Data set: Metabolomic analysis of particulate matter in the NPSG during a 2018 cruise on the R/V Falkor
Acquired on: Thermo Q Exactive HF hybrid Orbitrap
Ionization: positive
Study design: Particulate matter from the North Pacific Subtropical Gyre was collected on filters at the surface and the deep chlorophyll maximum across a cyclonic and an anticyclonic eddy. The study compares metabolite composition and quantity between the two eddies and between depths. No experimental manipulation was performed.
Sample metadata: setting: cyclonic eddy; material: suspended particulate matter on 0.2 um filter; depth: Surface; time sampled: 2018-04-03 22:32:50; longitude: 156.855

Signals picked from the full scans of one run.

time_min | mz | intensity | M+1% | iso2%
4.82 | 452.249 | 4.4e4 | - | -
4.84 | 250.080 | 8.6e4 | - | -
4.84 | 367.173 | 5.1e4 | - | -
4.85 | 76.111 | 7.7e4 | - | -
4.85 | 220.154 | 5.2e4 | - | -
4.85 | 124.004 | 4.2e4 | - | -
4.87 | 329.195 | 8.6e4 | - | -
4.87 | 214.108 | 5.4e4 | - | -
4.87 | 318.228 | 5.0e4 | - | -
4.87 | 381.189 | 4.7e4 | - | -
4.88 | 294.155 | 9.0e4 | - | -
4.88 | 358.222 | 7.7e4 | - | -
4.88 | 424.254 | 7.3e4 | - | -
4.88 | 339.180 | 7.1e4 | - | -
4.88 | 448.254 | 6.9e4 | - | -
4.88 | 466.265 | 5.9e4 | - | -
4.88 | 244.191 | 5.6e4 | - | -
4.88 | 344.207 | 5.3e4 | - | -
4.88 | 147.081 | 4.7e4 | - | -
4.88 | 319.195 | 4.7e4 | - | -
4.90 | 114.055 | 1.2e5 | - | -
4.90 | 414.989 | 6.3e4 | - | -
4.90 | 354.212 | 5.6e4 | - | -
4.90 | 271.191 | 5.5e4 | - | -
4.90 | 70.066 | 4.4e4 | - | -
4.90 | 494.296 | 4.3e4 | - | -
4.91 | 257.101 | 4.8e4 | - | -
4.91 | 240.142 | 4.7e4 | - | -
4.91 | 105.045 | 4.6e4 | - | -
4.93 | 150.078 | 1.5e5 | - | -
4.94 | 213.123 | 2.8e5 | - | -
4.94 | 367.173 | 5.9e4 | - | -
4.94 | 268.154 | 5.2e4 | - | -
4.94 | 160.097 | 4.8e4 | - | -
4.96 | 309.041 | 1.2e5 | - | -
4.96 | 367.094 | 1.2e5 | - | -
4.96 | 315.301 | 5.7e4 | - | -
4.96 | 144.928 | 5.3e4 | - | -
4.96 | 402.249 | 5.3e4 | - | -
4.96 | 335.978 | 5.3e4 | - | -
